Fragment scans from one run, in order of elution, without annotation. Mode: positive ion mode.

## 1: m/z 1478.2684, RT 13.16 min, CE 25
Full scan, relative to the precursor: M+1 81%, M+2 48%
832.661 100
833.666 2

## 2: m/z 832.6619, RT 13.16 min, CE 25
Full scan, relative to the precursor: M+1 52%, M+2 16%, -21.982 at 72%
184.073 1
832.661 100

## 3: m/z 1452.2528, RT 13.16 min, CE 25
806.646 100
832.661 7

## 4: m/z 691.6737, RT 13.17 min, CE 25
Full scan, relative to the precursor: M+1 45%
184.073 19
204.086 7
250.253 8
262.252 100
263.256 17
264.268 10
280.263 16
610.592 7
628.601 32
629.604 18

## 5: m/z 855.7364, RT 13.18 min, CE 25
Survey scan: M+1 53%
86.097 9
162.956 9
184.073 100
185.077 11
186.078 6
264.268 66
612.608 9
630.617 19
792.668 15
796.587 16

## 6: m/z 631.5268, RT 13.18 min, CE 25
252.268 11
253.272 7
262.252 9
263.256 17
264.268 100
265.271 73
282.278 16
283.282 13
613.608 15
631.525 26

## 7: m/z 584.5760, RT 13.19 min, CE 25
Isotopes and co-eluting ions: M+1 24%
236.237 2
262.252 100
264.268 5
584.575 10

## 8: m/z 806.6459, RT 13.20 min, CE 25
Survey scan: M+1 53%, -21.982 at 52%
806.645 100

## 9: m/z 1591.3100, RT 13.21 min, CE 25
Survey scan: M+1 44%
184.073 13
806.646 96
807.649 100

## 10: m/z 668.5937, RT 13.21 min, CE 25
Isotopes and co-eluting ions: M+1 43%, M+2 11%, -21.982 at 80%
650.648 1
668.593 100

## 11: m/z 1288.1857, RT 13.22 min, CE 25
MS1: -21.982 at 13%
642.578 56
668.594 100

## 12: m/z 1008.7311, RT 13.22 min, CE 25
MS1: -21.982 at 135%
846.680 1
1008.729 100

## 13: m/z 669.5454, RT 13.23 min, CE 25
651.651 100

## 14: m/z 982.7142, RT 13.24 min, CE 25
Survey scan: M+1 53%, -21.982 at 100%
820.662 1
982.713 100

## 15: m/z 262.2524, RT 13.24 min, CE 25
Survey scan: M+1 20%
82.065 2
262.252 100

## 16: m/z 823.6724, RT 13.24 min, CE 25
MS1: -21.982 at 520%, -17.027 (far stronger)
86.097 21
120.966 3
146.981 34
164.008 6
184.073 6
618.594 4
640.598 89
682.580 5
763.560 3
764.583 100

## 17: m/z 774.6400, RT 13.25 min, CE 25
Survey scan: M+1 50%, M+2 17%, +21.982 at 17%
86.097 3
184.073 100
633.581 10
774.638 6

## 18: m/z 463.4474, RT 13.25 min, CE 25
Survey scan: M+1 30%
407.385 1
463.447 100

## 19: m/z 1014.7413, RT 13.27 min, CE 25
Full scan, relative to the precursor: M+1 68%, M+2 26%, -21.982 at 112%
852.704 1
1014.740 100

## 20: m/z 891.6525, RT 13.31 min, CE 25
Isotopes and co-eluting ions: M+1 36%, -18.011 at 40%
86.097 20
146.981 21
184.073 28
292.040 6
640.599 87
708.597 18
764.590 100
823.663 94
832.588 13
891.652 27

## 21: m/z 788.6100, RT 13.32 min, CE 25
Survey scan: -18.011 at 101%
86.097 3
184.073 100
185.076 4
788.617 4

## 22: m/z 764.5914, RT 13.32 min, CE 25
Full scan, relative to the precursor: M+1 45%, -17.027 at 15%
146.981 16
600.607 3
640.598 100
764.590 64

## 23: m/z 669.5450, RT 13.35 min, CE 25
264.269 12
282.277 18
283.283 13
300.288 15
301.291 13
341.305 9
363.289 10
385.271 15
633.633 15
651.648 100

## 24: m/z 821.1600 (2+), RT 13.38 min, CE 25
86.097 7
184.073 100
185.076 4
600.606 6
618.617 7
791.119 4
791.620 6
821.157 26
963.621 9
964.624 5

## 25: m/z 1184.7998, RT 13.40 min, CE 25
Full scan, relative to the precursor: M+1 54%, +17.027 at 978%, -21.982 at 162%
1022.745 11
1184.798 100

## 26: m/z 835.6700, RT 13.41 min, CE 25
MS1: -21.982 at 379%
86.097 14
146.981 10
184.073 21
185.077 4
612.608 3
652.599 93
776.591 72
835.673 100

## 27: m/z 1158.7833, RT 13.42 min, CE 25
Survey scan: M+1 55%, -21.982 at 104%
996.730 11
1158.782 100

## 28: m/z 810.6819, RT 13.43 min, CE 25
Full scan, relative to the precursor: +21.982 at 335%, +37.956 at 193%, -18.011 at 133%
86.097 31
146.981 77
184.073 76
262.252 100
264.268 28
605.548 21
627.529 43
630.617 25
751.549 52
792.670 15

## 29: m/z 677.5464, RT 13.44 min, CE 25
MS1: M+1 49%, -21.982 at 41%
677.546 100

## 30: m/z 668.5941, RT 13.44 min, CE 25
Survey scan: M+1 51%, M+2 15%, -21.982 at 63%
650.644 1
668.593 100

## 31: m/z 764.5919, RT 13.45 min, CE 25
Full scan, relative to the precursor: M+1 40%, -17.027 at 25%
102.128 5
146.981 17
184.073 5
600.607 3
640.598 100
764.590 66

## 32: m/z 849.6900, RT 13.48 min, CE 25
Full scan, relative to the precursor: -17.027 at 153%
86.097 20
146.981 31
184.073 33
185.076 5
307.298 2
626.622 3
644.609 4
666.614 100
789.575 2
790.599 100

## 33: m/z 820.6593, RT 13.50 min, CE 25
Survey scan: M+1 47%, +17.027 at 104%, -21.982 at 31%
86.097 1
146.981 1
184.073 27
521.454 1
761.549 1
820.661 100

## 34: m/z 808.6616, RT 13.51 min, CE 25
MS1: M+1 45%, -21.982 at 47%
86.097 1
146.981 2
184.073 2
625.515 1
749.506 1
808.662 100

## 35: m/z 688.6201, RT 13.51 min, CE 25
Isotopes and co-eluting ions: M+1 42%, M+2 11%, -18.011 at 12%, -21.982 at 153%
688.619 100

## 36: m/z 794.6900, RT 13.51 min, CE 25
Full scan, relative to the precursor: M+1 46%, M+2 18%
146.982 3
184.073 17
252.268 10
264.268 100
282.279 8
614.622 10
616.639 4
632.632 9
735.528 5
794.697 20

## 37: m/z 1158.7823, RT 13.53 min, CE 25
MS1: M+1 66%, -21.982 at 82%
996.730 11
1158.781 100

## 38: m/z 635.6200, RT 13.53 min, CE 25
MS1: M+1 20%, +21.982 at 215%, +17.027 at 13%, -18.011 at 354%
250.252 82
251.256 60
252.268 11
264.268 100
265.271 92
266.275 16
282.278 16
283.282 12
599.595 12
617.604 41

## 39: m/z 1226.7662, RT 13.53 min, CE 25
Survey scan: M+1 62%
838.648 2
996.733 5
1023.746 3
1158.782 100
1180.764 9

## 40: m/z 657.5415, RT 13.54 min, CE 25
657.598 100

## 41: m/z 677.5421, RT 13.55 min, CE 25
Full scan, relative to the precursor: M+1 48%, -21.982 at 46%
677.553 100

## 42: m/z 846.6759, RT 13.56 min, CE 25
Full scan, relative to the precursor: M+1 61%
86.097 1
146.981 1
184.073 29
661.612 2
787.585 2
846.677 100

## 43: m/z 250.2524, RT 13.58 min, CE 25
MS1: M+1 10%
82.065 2
250.252 100

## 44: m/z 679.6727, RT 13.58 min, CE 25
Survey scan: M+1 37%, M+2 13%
238.252 10
250.252 100
251.257 13
264.268 93
265.272 12
268.262 12
282.279 12
598.589 12
616.602 52
617.605 22

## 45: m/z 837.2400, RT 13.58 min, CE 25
86.097 25
146.981 31
184.073 11
356.070 10
357.067 16
358.068 13
653.604 17
654.615 98
777.593 12
778.605 100

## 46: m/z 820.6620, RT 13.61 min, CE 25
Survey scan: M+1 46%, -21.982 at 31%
184.073 5
820.661 100

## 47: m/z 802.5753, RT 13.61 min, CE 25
86.097 3
184.073 100

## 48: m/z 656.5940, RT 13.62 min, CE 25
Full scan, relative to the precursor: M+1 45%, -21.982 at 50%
656.593 100

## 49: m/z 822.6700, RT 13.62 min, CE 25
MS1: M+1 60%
86.097 4
184.073 100
822.669 19

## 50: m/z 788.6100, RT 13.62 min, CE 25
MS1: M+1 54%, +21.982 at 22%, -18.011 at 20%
86.097 3
184.073 100
185.076 4
647.596 5

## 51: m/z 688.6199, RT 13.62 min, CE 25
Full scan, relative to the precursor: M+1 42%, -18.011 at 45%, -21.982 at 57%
688.619 100

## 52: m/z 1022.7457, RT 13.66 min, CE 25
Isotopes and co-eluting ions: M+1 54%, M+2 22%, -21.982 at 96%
860.696 1
1022.743 100

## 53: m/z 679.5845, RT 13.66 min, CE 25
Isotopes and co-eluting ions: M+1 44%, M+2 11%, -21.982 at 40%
679.581 100

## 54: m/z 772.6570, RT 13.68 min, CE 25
86.097 3
184.073 100

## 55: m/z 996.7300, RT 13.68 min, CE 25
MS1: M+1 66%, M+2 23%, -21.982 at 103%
834.679 1
996.728 100

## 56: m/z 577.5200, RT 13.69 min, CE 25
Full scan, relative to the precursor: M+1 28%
81.070 2
83.086 2
85.102 1
95.086 3
97.101 1
109.101 1
123.117 1
239.237 1
265.250 1
577.515 100

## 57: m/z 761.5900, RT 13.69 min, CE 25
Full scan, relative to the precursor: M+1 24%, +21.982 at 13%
86.097 3
184.073 100
185.076 14
761.587 7

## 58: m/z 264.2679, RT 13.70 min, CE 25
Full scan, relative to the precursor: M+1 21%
82.065 1
264.268 100

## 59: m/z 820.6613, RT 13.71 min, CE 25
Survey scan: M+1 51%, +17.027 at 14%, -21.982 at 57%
184.073 2
820.661 100

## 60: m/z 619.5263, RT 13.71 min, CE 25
250.252 13
251.256 10
252.268 7
253.271 5
264.268 69
265.271 53
282.278 11
283.282 9
601.609 6
619.523 100

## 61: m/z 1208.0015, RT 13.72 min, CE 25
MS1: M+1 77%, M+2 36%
577.515 29
653.473 100

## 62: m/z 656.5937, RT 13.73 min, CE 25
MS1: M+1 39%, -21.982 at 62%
439.378 1
656.593 100

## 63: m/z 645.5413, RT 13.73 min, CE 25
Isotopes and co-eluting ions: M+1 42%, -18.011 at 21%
95.086 1
97.101 1
263.256 1
264.268 1
265.273 1
313.273 1
335.254 1
645.538 100

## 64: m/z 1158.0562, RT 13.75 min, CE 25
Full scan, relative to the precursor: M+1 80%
577.515 48
603.531 100

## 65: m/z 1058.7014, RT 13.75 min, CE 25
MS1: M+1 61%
170.996 7
261.028 65
279.038 100
302.054 8
321.048 23
492.372 20
504.374 6
654.424 97
892.655 7
1012.696 14

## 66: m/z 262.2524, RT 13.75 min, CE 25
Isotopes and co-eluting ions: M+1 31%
82.066 2
262.252 100

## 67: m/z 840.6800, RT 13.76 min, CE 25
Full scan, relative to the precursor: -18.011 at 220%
86.097 5
146.981 6
184.073 100
657.592 4
781.597 5
840.671 10

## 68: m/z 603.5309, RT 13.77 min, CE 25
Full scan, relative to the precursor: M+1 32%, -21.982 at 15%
81.070 1
95.086 1
252.268 6
253.271 4
603.530 100

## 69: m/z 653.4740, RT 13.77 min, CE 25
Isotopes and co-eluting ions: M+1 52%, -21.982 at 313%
264.267 1
265.271 2
266.277 1
267.284 1
284.294 1
285.296 1
369.391 1
513.320 1
635.651 7
653.471 100

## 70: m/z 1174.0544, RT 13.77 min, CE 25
204.087 3
264.268 3
577.515 40
619.526 100

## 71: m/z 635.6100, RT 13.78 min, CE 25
250.252 15
262.252 64
263.256 52
264.268 49
265.271 100
266.275 65
267.278 14
283.282 16
284.285 11
617.610 25

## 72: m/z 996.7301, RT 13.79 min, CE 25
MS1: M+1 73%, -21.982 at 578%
834.676 1
996.728 100

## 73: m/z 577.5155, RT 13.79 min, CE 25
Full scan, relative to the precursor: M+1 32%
81.070 1
83.086 1
85.102 1
95.086 1
109.101 1
121.101 1
265.253 1
577.515 100

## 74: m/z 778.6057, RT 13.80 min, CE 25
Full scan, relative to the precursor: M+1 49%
146.981 14
184.073 2
614.622 3
654.614 100
778.606 61

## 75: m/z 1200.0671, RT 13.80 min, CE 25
184.074 3
577.516 4
603.531 92
619.526 100
645.540 24

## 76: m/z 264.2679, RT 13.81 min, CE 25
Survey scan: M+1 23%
82.066 1
264.268 100

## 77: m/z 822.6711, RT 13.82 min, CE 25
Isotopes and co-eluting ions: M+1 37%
86.097 4
184.073 100
822.673 6

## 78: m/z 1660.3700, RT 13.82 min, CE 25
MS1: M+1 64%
86.097 4
104.107 2
184.073 100
185.076 7
815.698 3
816.701 3
844.678 5
845.680 5
1660.373 3

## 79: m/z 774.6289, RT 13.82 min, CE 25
86.097 3
184.073 100
185.076 3
774.627 5

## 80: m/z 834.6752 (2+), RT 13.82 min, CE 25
86.097 14
184.073 12
518.859 14
614.622 28
632.632 29
805.135 24
805.636 18
834.673 100
977.637 41
978.640 12

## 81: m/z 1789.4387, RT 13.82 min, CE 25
86.097 3
184.073 100
815.698 8

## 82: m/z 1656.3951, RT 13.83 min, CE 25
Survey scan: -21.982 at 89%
86.097 4
104.107 3
184.073 100
815.698 4
839.686 2
841.712 4

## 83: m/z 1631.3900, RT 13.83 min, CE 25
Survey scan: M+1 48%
86.097 3
184.073 100
185.076 6
815.698 4
816.701 4

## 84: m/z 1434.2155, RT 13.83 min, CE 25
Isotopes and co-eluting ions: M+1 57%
86.097 13
146.981 6
654.614 78
778.606 95
837.679 100

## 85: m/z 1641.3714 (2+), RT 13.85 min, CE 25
86.097 12
104.107 15
184.073 100
198.089 17
778.606 16
826.683 11
827.183 10
837.680 23
838.683 8
1234.524 11

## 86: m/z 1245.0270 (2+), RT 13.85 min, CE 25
86.097 11
146.981 4
184.073 4
654.614 47
655.617 9
778.606 78
779.610 16
837.679 100
838.683 22
1652.364 3

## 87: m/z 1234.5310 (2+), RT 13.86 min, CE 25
86.097 14
104.107 16
184.073 100
654.615 10
778.605 15
826.684 18
827.184 24
837.680 21
961.661 9
1234.542 48

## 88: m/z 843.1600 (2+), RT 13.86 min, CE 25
86.097 3
184.073 100
185.076 13

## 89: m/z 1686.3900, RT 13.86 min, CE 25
86.097 4
104.107 2
184.073 100
185.076 5
815.698 2
816.702 2
870.692 4
871.696 4

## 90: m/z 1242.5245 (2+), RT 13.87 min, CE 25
86.097 20
104.107 23
614.622 18
632.633 24
805.636 20
834.672 71
835.173 100
835.673 31
977.637 31
1242.512 80

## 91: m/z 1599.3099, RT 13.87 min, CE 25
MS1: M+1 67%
86.097 4
184.073 100
779.608 2
815.696 8
838.685 2

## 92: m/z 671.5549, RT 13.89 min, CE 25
339.289 1
361.270 1
367.318 1
389.300 1
671.555 100

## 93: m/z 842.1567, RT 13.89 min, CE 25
86.097 4
125.000 2
184.073 100
185.076 3

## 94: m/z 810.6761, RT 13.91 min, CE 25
146.981 9
184.073 45
252.268 17
264.268 100
282.278 8
618.616 6
627.519 6
630.617 35
632.631 8
648.627 9

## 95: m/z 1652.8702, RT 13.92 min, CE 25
86.097 19
146.981 8
198.088 6
654.614 76
655.618 21
778.605 90
779.609 28
837.678 100
838.683 34

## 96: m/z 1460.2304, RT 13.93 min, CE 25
86.097 16
104.107 2
146.981 8
301.807 2
654.614 84
655.615 2
778.606 96
779.610 2
837.679 100

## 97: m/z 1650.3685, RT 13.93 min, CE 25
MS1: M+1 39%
86.097 54
104.107 54
184.073 65
198.089 62
834.673 71
835.173 100
835.672 46
977.637 44
1242.515 47
1243.018 37

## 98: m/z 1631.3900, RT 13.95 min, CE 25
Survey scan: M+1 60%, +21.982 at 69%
86.097 3
184.073 100
185.076 6
815.698 5
816.701 5

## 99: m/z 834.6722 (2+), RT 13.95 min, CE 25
86.097 19
614.622 28
632.632 30
652.599 15
776.591 18
805.136 19
805.636 27
834.674 100
977.637 39
978.640 21

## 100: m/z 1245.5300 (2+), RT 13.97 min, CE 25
86.097 13
146.982 5
654.614 47
655.618 19
778.606 81
779.610 34
780.615 4
837.680 100
838.683 47
839.684 6

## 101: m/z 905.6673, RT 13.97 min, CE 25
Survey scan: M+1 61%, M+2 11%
86.097 15
104.107 3
146.981 10
184.073 20
274.030 3
292.039 5
624.603 3
654.614 93
778.607 100
837.680 95

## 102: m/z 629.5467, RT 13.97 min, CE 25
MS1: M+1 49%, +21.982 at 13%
262.252 1
264.267 1
265.271 1
341.305 1
629.545 100

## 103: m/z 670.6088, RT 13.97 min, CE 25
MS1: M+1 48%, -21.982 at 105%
670.609 100

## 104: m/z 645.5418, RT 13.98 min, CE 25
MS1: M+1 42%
85.101 2
339.289 1
341.302 1
361.271 1
645.535 100

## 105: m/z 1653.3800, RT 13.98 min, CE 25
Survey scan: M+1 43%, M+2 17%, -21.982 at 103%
86.097 24
146.981 10
198.089 7
654.614 78
655.618 56
778.606 92
779.609 75
837.679 100
838.683 92
1653.375 7

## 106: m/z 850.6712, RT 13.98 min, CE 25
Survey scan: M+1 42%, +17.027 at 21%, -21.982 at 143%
86.097 2
146.981 4
164.008 2
184.073 15
577.517 1
645.617 2
667.607 3
709.608 2
791.591 8
850.671 100

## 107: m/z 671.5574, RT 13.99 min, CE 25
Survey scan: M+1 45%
671.602 100

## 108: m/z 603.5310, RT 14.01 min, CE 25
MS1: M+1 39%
81.070 1
83.086 1
95.086 2
97.101 1
109.101 1
121.101 1
135.116 1
252.268 1
265.251 1
603.530 100

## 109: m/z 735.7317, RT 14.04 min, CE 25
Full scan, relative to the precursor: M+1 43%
88.112 100
184.073 35
185.076 6
264.268 5

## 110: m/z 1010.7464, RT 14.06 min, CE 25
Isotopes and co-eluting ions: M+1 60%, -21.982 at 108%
848.694 1
1010.745 100

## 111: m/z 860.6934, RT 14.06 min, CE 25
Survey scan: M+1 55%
184.073 4
185.077 1
860.692 100

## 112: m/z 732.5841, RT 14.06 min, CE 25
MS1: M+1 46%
86.097 3
184.073 100
430.335 41
448.345 34
471.361 3
490.392 3

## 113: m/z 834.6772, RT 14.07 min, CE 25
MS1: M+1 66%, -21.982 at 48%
86.097 1
184.073 4
387.289 1
614.622 1
632.632 1
834.676 100

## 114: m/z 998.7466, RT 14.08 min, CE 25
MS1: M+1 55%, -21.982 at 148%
836.692 1
998.744 100

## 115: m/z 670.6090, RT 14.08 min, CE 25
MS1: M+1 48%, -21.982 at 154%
670.609 100

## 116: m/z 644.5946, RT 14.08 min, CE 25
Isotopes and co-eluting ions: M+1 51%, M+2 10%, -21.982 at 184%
644.593 100

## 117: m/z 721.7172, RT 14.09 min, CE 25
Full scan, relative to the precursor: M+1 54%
88.112 3
184.073 100
185.076 16
252.268 9
264.268 95
282.278 15
323.164 3
612.608 10
615.422 3
630.617 49

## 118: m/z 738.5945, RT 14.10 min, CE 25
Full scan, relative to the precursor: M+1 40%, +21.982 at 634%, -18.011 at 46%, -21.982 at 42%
81.070 4
88.112 5
95.086 5
264.268 6
439.377 7
451.417 4
452.418 5
500.355 7
521.457 6
670.610 100

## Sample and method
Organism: Homo sapiens
MS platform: ABI Sciex 6600 TripleTOF
Material: Cultured cells
Genotype: circLARP2 knockout
Strain: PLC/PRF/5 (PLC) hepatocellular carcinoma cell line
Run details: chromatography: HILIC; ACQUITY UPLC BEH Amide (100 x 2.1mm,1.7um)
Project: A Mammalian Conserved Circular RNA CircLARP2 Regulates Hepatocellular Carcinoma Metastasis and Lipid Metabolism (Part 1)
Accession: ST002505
